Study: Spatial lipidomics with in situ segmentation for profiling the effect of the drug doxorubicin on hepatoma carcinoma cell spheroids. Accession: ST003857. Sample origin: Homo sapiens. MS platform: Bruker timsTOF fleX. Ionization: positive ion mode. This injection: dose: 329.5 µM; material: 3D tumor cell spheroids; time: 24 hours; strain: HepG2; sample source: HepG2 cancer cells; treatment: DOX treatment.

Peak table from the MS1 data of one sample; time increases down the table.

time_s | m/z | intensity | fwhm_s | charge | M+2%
714 | 760.575 | 1.6e4 | 2 | 1 | 12
714 | 732.544 | 1.2e4 | 1 | 1 | 25
714 | 758.560 | 8.6e3 | 1 | 1 | -
715 | 184.070 | 2.2e4 | 0 | 1 | 2
715 | 273.036 | 2.2e4 | 0 | 1 | -
715 | 361.967 | 5.6e3 | 1 | 1 | -
715 | 395.111 | 8.4e3 | 1 | 1 | 3
715 | 261.084 | 4.6e3 | 1 | 1 | 7
715 | 527.152 | 5.8e3 | 1 | 1 | 5
715 | 501.115 | 4.4e3 | 1 | 1 | 7
715 | 457.014 | 6.2e3 | 1 | 1 | -
716 | 760.575 | 7.2e3 | 1 | 1 | -
716 | 732.544 | 5.6e3 | 1 | 1 | -
716 | 184.070 | 1.7e4 | 1 | - | -
716 | 273.036 | 1.8e4 | 1 | 1 | -
716 | 361.967 | 5.7e3 | 1 | 1 | 8
716 | 367.106 | 4.5e3 | 2 | - | -
718 | 366.104 | 2.2e4 | 2 | - | -
718 | 395.111 | 6.5e3 | 1 | 1 | -
718 | 732.545 | 1.0e4 | 1 | 1 | -
718 | 782.557 | 9.9e3 | 1 | 1 | -
718 | 786.591 | 9.4e3 | 1 | 1 | 30
718 | 758.560 | 6.4e3 | 0 | 1 | -
718 | 754.526 | 5.0e3 | 1 | 1 | -
718 | 760.575 | 1.5e4 | 0 | 1 | 12
718 | 808.573 | 6.6e3 | 1 | 1 | -
718 | 273.035 | 9.6e3 | 0 | - | -
719 | 457.014 | 6.4e3 | 0 | 1 | -
719 | 395.111 | 4.5e3 | 0 | - | -
719 | 273.036 | 9.7e3 | 0 | 1 | -
719 | 786.591 | 6.9e3 | 1 | - | -
719 | 758.560 | 5.5e3 | 1 | 1 | -
719 | 184.070 | 2.6e4 | 1 | 1 | -
719 | 808.573 | 6.0e3 | 2 | 1 | -
719 | 754.526 | 6.7e3 | 2 | - | -
720 | 732.544 | 1.0e4 | 1 | 1 | -
720 | 273.036 | 1.2e4 | 1 | 1 | -
720 | 706.529 | 4.3e3 | 1 | - | -
721 | 273.036 | 1.7e4 | 0 | 1 | -
721 | 782.558 | 1.4e4 | 2 | 1 | 27
721 | 810.588 | 4.7e3 | 1 | 1 | 23
721 | 761.579 | 7.3e3 | 2 | - | -
721 | 706.529 | 4.4e3 | 2 | - | -
722 | 382.820 | 1.8e4 | 0 | 1 | -
722 | 381.812 | 1.1e4 | 0 | - | -
722 | 760.575 | 1.6e4 | 2 | - | -
722 | 273.036 | 1.2e4 | 1 | 1 | -
722 | 732.544 | 1.1e4 | 1 | 1 | -
722 | 786.591 | 9.5e3 | 2 | 1 | -
722 | 758.560 | 6.7e3 | 1 | 1 | -
723 | 273.035 | 2.3e4 | 0 | 1 | -
723 | 184.070 | 1.7e4 | 0 | 1 | -
723 | 760.575 | 1.1e4 | 0 | 1 | -
723 | 732.544 | 8.0e3 | 0 | 1 | 29
723 | 786.591 | 7.2e3 | 0 | 1 | 24
723 | 758.560 | 5.1e3 | 0 | - | -
724 | 361.967 | 7.2e3 | 0 | - | -
724 | 247.085 | 4.9e3 | 0 | 1 | -
724 | 395.111 | 6.4e3 | 1 | 1 | 3
724 | 527.152 | 4.5e3 | 1 | 1 | 6
725 | 361.967 | 5.8e3 | 1 | - | -
725 | 184.070 | 2.5e4 | 0 | 1 | -
725 | 395.111 | 7.3e3 | 1 | 1 | -
725 | 527.152 | 4.6e3 | 1 | 1 | 6
725 | 239.103 | 4.4e3 | 1 | 1 | 6
727 | 184.070 | 2.6e4 | 1 | 1 | -
727 | 273.036 | 1.0e4 | 0 | 1 | -
727 | 786.590 | 7.8e3 | 1 | 1 | -
727 | 808.572 | 5.2e3 | 1 | 1 | -
727 | 758.559 | 6.5e3 | 1 | 1 | -
727 | 760.575 | 1.5e4 | 2 | - | -
727 | 732.544 | 1.0e4 | 2 | 1 | 29
728 | 366.104 | 1.3e4 | 0 | - | -
728 | 273.036 | 9.1e3 | 0 | 1 | -
728 | 761.579 | 6.8e3 | 2 | - | -
728 | 395.111 | 4.4e3 | 0 | 1 | -
729 | 732.544 | 7.7e3 | 0 | 1 | -
729 | 754.526 | 5.5e3 | 1 | 1 | -
729 | 184.070 | 2.0e4 | 0 | - | -
729 | 457.014 | 5.9e3 | 0 | - | -
730 | 783.561 | 5.1e3 | 1 | - | -
730 | 395.111 | 4.6e3 | 0 | - | -
730 | 273.036 | 9.2e3 | 1 | 1 | -
730 | 457.013 | 5.2e3 | 0 | - | -
730 | 782.557 | 1.4e4 | 1 | - | -
730 | 733.548 | 4.9e3 | 1 | 1 | 21
730 | 761.579 | 7.4e3 | 1 | 1 | 7
731 | 760.575 | 1.7e4 | 1 | - | -
731 | 732.545 | 1.1e4 | 1 | - | -
731 | 273.035 | 9.8e3 | 0 | 1 | -
731 | 758.560 | 5.7e3 | 1 | - | -
731 | 808.573 | 6.4e3 | 1 | - | -
731 | 786.591 | 7.8e3 | 2 | 1 | -
731 | 457.013 | 5.3e3 | 0 | - | -
732 | 457.013 | 4.4e3 | 0 | - | -
732 | 273.035 | 2.4e4 | 0 | 1 | -
732 | 361.967 | 5.4e3 | 0 | 1 | -
732 | 361.967 | 5.6e3 | 2 | - | -
732 | 395.111 | 5.8e3 | 1 | 1 | -
732 | 457.014 | 4.3e3 | 1 | 1 | -
734 | 273.035 | 1.7e4 | 2 | - | -
734 | 184.070 | 1.6e4 | 2 | - | -
734 | 395.111 | 7.2e3 | 1 | 1 | 4
734 | 367.106 | 6.6e3 | 1 | - | -
734 | 527.151 | 5.4e3 | 1 | 1 | 6
735 | 273.035 | 1.6e4 | 1 | - | -
735 | 786.591 | 9.7e3 | 0 | - | -
735 | 758.560 | 7.3e3 | 1 | 1 | -
736 | 760.575 | 1.5e4 | 1 | 1 | 13
736 | 732.544 | 1.2e4 | 1 | 1 | -
736 | 273.036 | 1.1e4 | 1 | 1 | -
736 | 395.111 | 5.6e3 | 1 | - | -
737 | 760.575 | 1.4e4 | 1 | 1 | -
737 | 782.557 | 1.3e4 | 1 | 1 | 25
737 | 808.573 | 6.1e3 | 1 | 1 | -
737 | 758.559 | 4.8e3 | 1 | 1 | -
737 | 732.544 | 9.3e3 | 1 | - | -
737 | 754.526 | 6.1e3 | 1 | 1 | -
738 | 782.558 | 1.2e4 | 0 | - | -
738 | 808.573 | 5.6e3 | 0 | 1 | -
738 | 184.070 | 2.1e4 | 1 | 1 | -
738 | 273.036 | 1.1e4 | 0 | 1 | -
738 | 457.014 | 5.3e3 | 0 | - | -
739 | 760.575 | 1.6e4 | 1 | 1 | 14
739 | 782.558 | 1.5e4 | 1 | 1 | 27
739 | 732.544 | 1.1e4 | 0 | 1 | -
739 | 808.573 | 7.0e3 | 0 | 1 | -
739 | 754.526 | 6.7e3 | 0 | 1 | -
739 | 758.560 | 6.0e3 | 1 | - | -
739 | 810.587 | 4.7e3 | 1 | 1 | 23
739 | 706.528 | 4.4e3 | 0 | 1 | 10
739 | 780.542 | 4.4e3 | 1 | 1 | -
739 | 273.036 | 1.4e4 | 0 | 1 | -
740 | 786.591 | 8.7e3 | 1 | - | -
741 | 184.070 | 2.2e4 | 0 | 1 | 2
741 | 273.036 | 2.5e4 | 0 | 1 | -
741 | 361.967 | 5.7e3 | 1 | 1 | 6
742 | 527.152 | 4.4e3 | 1 | - | -
743 | 395.111 | 7.1e3 | 1 | 1 | -
743 | 527.152 | 6.3e3 | 1 | 1 | 6
743 | 239.102 | 4.7e3 | 1 | 1 | -
744 | 184.070 | 2.1e4 | 1 | - | -
745 | 786.591 | 7.3e3 | 1 | 1 | -
745 | 732.544 | 1.1e4 | 1 | 1 | -
745 | 758.560 | 6.0e3 | 1 | 1 | -
745 | 273.035 | 9.3e3 | 1 | 1 | -
746 | 382.821 | 9.6e3 | 0 | - | -
746 | 496.716 | 6.9e3 | 0 | 1 | -
746 | 381.813 | 6.5e3 | 0 | - | -
746 | 457.014 | 5.6e3 | 0 | - | -
746 | 760.575 | 1.8e4 | 1 | 1 | 14
746 | 273.036 | 1.4e4 | 1 | 1 | 4
746 | 786.591 | 8.8e3 | 1 | 1 | -
746 | 758.560 | 7.6e3 | 1 | 1 | -
746 | 732.544 | 1.5e4 | 1 | 1 | 24
746 | 754.526 | 7.9e3 | 1 | 1 | -
746 | 706.529 | 5.5e3 | 1 | 1 | 11
746 | 780.542 | 4.6e3 | 2 | 1 | -
747 | 273.036 | 8.5e3 | 0 | 1 | -
747 | 273.036 | 1.3e4 | 0 | 1 | -
748 | 782.558 | 1.6e4 | 2 | 1 | -
748 | 273.036 | 1.1e4 | 0 | 1 | -
748 | 395.111 | 4.4e3 | 0 | 1 | -
748 | 395.111 | 5.2e3 | 0 | - | -
748 | 732.545 | 1.4e4 | 1 | 1 | -
748 | 786.591 | 1.2e4 | 1 | 1 | -
748 | 758.560 | 9.5e3 | 1 | 1 | -
748 | 808.573 | 8.3e3 | 2 | 1 | -
748 | 780.542 | 4.8e3 | 2 | 1 | -
749 | 273.036 | 1.1e4 | 1 | 1 | -
749 | 395.111 | 4.4e3 | 1 | - | -
749 | 361.967 | 6.4e3 | 1 | 1 | -
750 | 457.014 | 5.0e3 | 1 | - | -
751 | 395.111 | 7.6e3 | 1 | 1 | -
751 | 527.152 | 5.3e3 | 2 | 1 | 6
751 | 261.084 | 4.5e3 | 1 | - | -
751 | 381.074 | 4.3e3 | 1 | 1 | 7
754 | 782.557 | 1.4e4 | 1 | 1 | -
754 | 808.573 | 6.7e3 | 1 | 1 | -
754 | 496.716 | 1.2e4 | 1 | 1 | -
754 | 382.821 | 1.1e4 | 1 | 1 | -
754 | 381.813 | 6.3e3 | 1 | - | -
754 | 495.708 | 4.7e3 | 0 | - | -
755 | 760.575 | 2.2e4 | 1 | 1 | 14
755 | 273.036 | 1.6e4 | 0 | 1 | -
755 | 786.591 | 9.7e3 | 1 | 1 | -
755 | 706.529 | 6.6e3 | 1 | 1 | 9
755 | 732.544 | 1.6e4 | 1 | 1 | 28
755 | 758.560 | 8.4e3 | 1 | 1 | -
755 | 754.526 | 7.3e3 | 1 | 1 | -
755 | 780.542 | 4.4e3 | 1 | 1 | -
756 | 184.070 | 2.5e4 | 1 | 1 | -
756 | 273.036 | 1.0e4 | 1 | - | -
757 | 366.104 | 1.1e4 | 1 | 1 | -
757 | 754.526 | 5.9e3 | 1 | - | -
757 | 780.541 | 4.4e3 | 1 | - | -
757 | 760.575 | 2.4e4 | 1 | 1 | 12
757 | 732.545 | 1.7e4 | 1 | 1 | 19
757 | 786.591 | 1.5e4 | 1 | 1 | 24
757 | 706.529 | 4.9e3 | 1 | 1 | -
757 | 273.036 | 2.0e4 | 1 | 1 | -
757 | 758.560 | 1.1e4 | 1 | 1 | -
757 | 808.573 | 7.8e3 | 1 | 1 | -
757 | 361.967 | 5.4e3 | 1 | 1 | -
758 | 184.070 | 2.2e4 | 1 | - | -
758 | 760.576 | 1.2e4 | 1 | 1 | 11
758 | 732.544 | 8.2e3 | 1 | 1 | 25
758 | 786.591 | 6.5e3 | 1 | 1 | 27
758 | 361.967 | 6.4e3 | 1 | 1 | -
758 | 758.560 | 5.2e3 | 1 | 1 | -
758 | 395.111 | 5.7e3 | 1 | - | -
759 | 457.014 | 1.0e4 | 1 | - | -
760 | 527.151 | 4.7e3 | 2 | 1 | -
760 | 365.125 | 4.7e3 | 1 | - | -
761 | 732.545 | 8.7e3 | 1 | 1 | 24
761 | 758.560 | 5.4e3 | 1 | - | -
761 | 361.967 | 4.4e3 | 1 | 1 | -
762 | 184.070 | 1.9e4 | 0 | 1 | 1
763 | 273.036 | 1.4e4 | 1 | 1 | -
763 | 706.529 | 5.4e3 | 2 | - | -
763 | 496.716 | 1.8e4 | 1 | 1 | -
763 | 382.821 | 1.5e4 | 1 | 1 | -
763 | 381.813 | 9.1e3 | 1 | - | -
763 | 360.701 | 6.5e3 | 0 | - | -
763 | 495.708 | 5.9e3 | 1 | - | -
763 | 246.806 | 5.0e3 | 1 | - | -
763 | 732.544 | 1.4e4 | 1 | 1 | 27
763 | 786.591 | 8.7e3 | 1 | - | -
764 | 754.526 | 7.5e3 | 1 | 1 | -
765 | 782.557 | 1.5e4 | 2 | 1 | 26
765 | 780.542 | 4.9e3 | 2 | - | -
765 | 810.587 | 4.4e3 | 2 | - | -
766 | 760.575 | 1.8e4 | 1 | 1 | 12
766 | 786.591 | 1.1e4 | 1 | 1 | 26
766 | 273.036 | 1.1e4 | 0 | - | -
766 | 732.544 | 1.0e4 | 1 | 1 | -
766 | 808.573 | 8.2e3 | 2 | 1 | -
766 | 758.560 | 7.8e3 | 1 | 1 | -
767 | 395.111 | 6.8e3 | 1 | 1 | -
767 | 760.575 | 1.3e4 | 1 | 1 | -
767 | 732.545 | 8.7e3 | 1 | 1 | 25
767 | 786.591 | 8.1e3 | 1 | 1 | 24
767 | 758.560 | 5.9e3 | 1 | 1 | -
767 | 273.036 | 2.4e4 | 1 | 1 | -
767 | 361.967 | 7.2e3 | 1 | 1 | 8
767 | 457.014 | 9.9e3 | 1 | - | -
768 | 273.036 | 1.8e4 | 0 | - | -
769 | 395.111 | 6.2e3 | 1 | - | -
769 | 527.152 | 5.7e3 | 1 | 1 | 5
770 | 457.014 | 7.5e3 | 0 | - | -
770 | 273.036 | 2.1e4 | 0 | 1 | -
770 | 361.967 | 5.5e3 | 0 | 1 | -
770 | 786.591 | 8.5e3 | 1 | 1 | -
770 | 758.560 | 6.8e3 | 1 | 1 | -
772 | 273.036 | 1.3e4 | 0 | 1 | -
773 | 782.557 | 1.6e4 | 1 | 1 | 27
773 | 754.526 | 7.8e3 | 2 | 1 | -
773 | 761.579 | 7.5e3 | 2 | 1 | 7
773 | 706.529 | 5.0e3 | 2 | 1 | 12
773 | 732.545 | 1.2e4 | 2 | 1 | -
773 | 808.573 | 7.5e3 | 1 | - | -
773 | 758.560 | 6.9e3 | 1 | - | -
773 | 780.542 | 5.3e3 | 1 | 1 | -
773 | 273.036 | 1.3e4 | 0 | 1 | -
774 | 457.014 | 6.0e3 | 0 | - | -
775 | 366.104 | 2.2e4 | 1 | 1 | -
775 | 395.111 | 5.8e3 | 1 | 1 | -
776 | 760.575 | 1.7e4 | 1 | 1 | 14
776 | 732.545 | 1.1e4 | 1 | 1 | -
776 | 758.560 | 6.4e3 | 1 | 1 | -
776 | 433.233 | 5.4e3 | 1 | 1 | -
776 | 787.594 | 4.3e3 | 1 | 1 | 18
776 | 361.967 | 9.3e3 | 2 | 1 | -
777 | 527.152 | 7.4e3 | 1 | 1 | 5
777 | 501.115 | 4.4e3 | 3 | 1 | 6
778 | 395.111 | 7.2e3 | 1 | 1 | -
779 | 786.591 | 9.7e3 | 1 | 1 | -
779 | 758.560 | 7.4e3 | 1 | 1 | -
779 | 808.573 | 5.2e3 | 2 | 1 | -
779 | 366.104 | 1.7e4 | 1 | 1 | -
779 | 457.014 | 1.4e4 | 0 | - | -
779 | 395.111 | 5.5e3 | 0 | - | -
780 | 732.545 | 1.5e4 | 1 | 1 | 21
780 | 273.036 | 8.0e3 | 1 | - | -
780 | 760.575 | 1.5e4 | 2 | 1 | 14
780 | 706.529 | 4.4e3 | 1 | 1 | -
780 | 273.036 | 9.1e3 | 0 | 1 | -
781 | 754.526 | 5.5e3 | 1 | 1 | -
781 | 382.821 | 7.7e3 | 0 | - | -
781 | 732.545 | 1.2e4 | 1 | 1 | -
781 | 273.036 | 1.1e4 | 1 | 1 | -
781 | 786.591 | 6.8e3 | 1 | 1 | -
781 | 758.560 | 6.1e3 | 1 | 1 | -
781 | 706.529 | 5.2e3 | 1 | - | -
783 | 760.575 | 1.7e4 | 2 | 1 | 12
783 | 782.558 | 1.3e4 | 1 | 1 | -
783 | 808.573 | 6.6e3 | 1 | 1 | -
783 | 732.545 | 1.1e4 | 2 | - | -
783 | 273.036 | 1.0e4 | 1 | - | -
783 | 786.591 | 8.4e3 | 2 | - | -
784 | 758.560 | 6.0e3 | 1 | - | -
784 | 273.036 | 1.8e4 | 0 | 1 | 4
784 | 395.111 | 6.1e3 | 0 | 1 | 3
784 | 457.014 | 5.5e3 | 0 | - | -
784 | 433.233 | 4.5e3 | 0 | 1 | -
785 | 361.967 | 8.0e3 | 2 | 1 | -
786 | 395.111 | 6.2e3 | 1 | - | -
786 | 527.152 | 4.5e3 | 2 | - | -
787 | 273.036 | 1.5e4 | 0 | 1 | 4
788 | 786.591 | 9.9e3 | 1 | 1 | -
788 | 758.560 | 8.1e3 | 1 | 1 | -
788 | 496.716 | 2.2e4 | 1 | - | -
788 | 382.821 | 1.7e4 | 1 | - | -
788 | 273.036 | 1.4e4 | 1 | - | -
788 | 381.813 | 8.9e3 | 1 | - | -
788 | 495.708 | 6.5e3 | 1 | - | -
788 | 395.111 | 5.2e3 | 1 | 1 | -
788 | 780.542 | 4.4e3 | 2 | 1 | -
788 | 782.557 | 1.2e4 | 2 | 1 | 29
788 | 808.573 | 5.9e3 | 2 | 1 | -
788 | 760.575 | 1.9e4 | 1 | 1 | 11
788 | 732.545 | 1.8e4 | 1 | 1 | 21
788 | 754.526 | 8.8e3 | 1 | 1 | -
788 | 706.529 | 5.8e3 | 1 | 1 | 10
789 | 365.014 | 1.4e4 | 0 | - | -
789 | 347.003 | 1.2e4 | 0 | - | -
789 | 535.091 | 8.3e3 | 0 | - | -
789 | 381.075 | 6.6e3 | 0 | 1 | -
789 | 333.014 | 4.8e3 | 0 | - | -
790 | 733.548 | 4.8e3 | 2 | - | -
790 | 273.036 | 1.5e4 | 1 | - | -
790 | 732.545 | 1.0e4 | 2 | - | -
790 | 706.529 | 4.4e3 | 2 | - | -
790 | 273.036 | 7.3e3 | 1 | - | -
791 | 782.558 | 1.1e4 | 3 | - | -
791 | 761.579 | 6.6e3 | 3 | - | -
791 | 754.526 | 5.4e3 | 3 | - | -
792 | 273.036 | 2.3e4 | 0 | - | -
792 | 760.575 | 1.6e4 | 3 | - | -
792 | 786.591 | 8.5e3 | 0 | 1 | -
792 | 758.560 | 6.7e3 | 0 | 1 | -
792 | 808.573 | 5.5e3 | 3 | - | -
793 | 395.111 | 7.6e3 | 0 | 1 | -
793 | 261.084 | 4.9e3 | 0 | 1 | 5
793 | 184.070 | 1.8e4 | 1 | - | -
793 | 760.575 | 1.4e4 | 1 | 1 | 13
793 | 732.545 | 8.8e3 | 1 | 1 | -
793 | 786.591 | 8.2e3 | 1 | - | -
793 | 433.233 | 6.2e3 | 0 | 1 | -
793 | 758.560 | 5.0e3 | 1 | - | -
793 | 361.967 | 8.3e3 | 1 | - | -
794 | 527.152 | 5.9e3 | 2 | - | -
794 | 395.111 | 6.9e3 | 1 | 1 | -
795 | 273.036 | 2.2e4 | 0 | 1 | -
796 | 786.591 | 1.3e4 | 1 | 1 | -
796 | 760.575 | 1.8e4 | 2 | 1 | -
796 | 732.545 | 1.7e4 | 2 | 1 | -
796 | 758.560 | 1.1e4 | 1 | 1 | -
796 | 808.573 | 6.4e3 | 2 | 1 | -
796 | 780.542 | 4.7e3 | 1 | 1 | -
796 | 754.526 | 7.6e3 | 2 | 1 | -
797 | 457.014 | 5.4e3 | 0 | - | -
797 | 782.557 | 1.2e4 | 2 | 1 | -
797 | 706.529 | 5.4e3 | 2 | 1 | -
798 | 366.104 | 1.5e4 | 1 | - | -
798 | 361.967 | 5.5e3 | 1 | 1 | -
798 | 273.036 | 2.1e4 | 1 | 1 | 2
798 | 754.526 | 7.5e3 | 1 | 1 | -
799 | 706.529 | 4.8e3 | 1 | 1 | 12
799 | 760.575 | 1.9e4 | 2 | 1 | 13
799 | 782.558 | 1.3e4 | 2 | 1 | 28
799 | 732.544 | 1.3e4 | 1 | 1 | 27
799 | 273.036 | 9.9e3 | 0 | 1 | -
799 | 496.715 | 9.7e3 | 0 | - | -
799 | 786.591 | 8.7e3 | 1 | 1 | -
799 | 758.559 | 6.9e3 | 1 | 1 | -
799 | 808.573 | 6.6e3 | 1 | 1 | -
801 | 273.035 | 1.3e4 | 0 | 1 | -
801 | 395.111 | 5.6e3 | 0 | 1 | -
801 | 261.085 | 4.4e3 | 0 | 1 | 6
801 | 273.036 | 2.6e4 | 0 | 1 | -
801 | 361.967 | 5.7e3 | 2 | 1 | 9
803 | 527.152 | 6.6e3 | 2 | 1 | 5
803 | 395.111 | 6.1e3 | 2 | - | -
804 | 273.035 | 1.5e4 | 0 | - | -
805 | 732.545 | 1.4e4 | 1 | 1 | -
805 | 786.591 | 1.1e4 | 1 | 1 | -
805 | 758.560 | 1.0e4 | 0 | 1 | -
805 | 808.573 | 6.9e3 | 1 | 1 | -
805 | 780.542 | 4.9e3 | 0 | 1 | -
805 | 457.014 | 4.6e3 | 0 | - | -
806 | 273.036 | 1.1e4 | 1 | - | -
807 | 395.111 | 4.3e3 | 1 | - | -
807 | 273.036 | 1.5e4 | 0 | 1 | -
807 | 760.576 | 1.7e4 | 1 | 1 | 14
807 | 732.545 | 1.5e4 | 1 | 1 | 25
807 | 782.558 | 1.1e4 | 1 | 1 | -
807 | 758.560 | 7.2e3 | 1 | 1 | -
807 | 754.527 | 6.7e3 | 1 | 1 | -
807 | 706.530 | 6.1e3 | 1 | 1 | 11
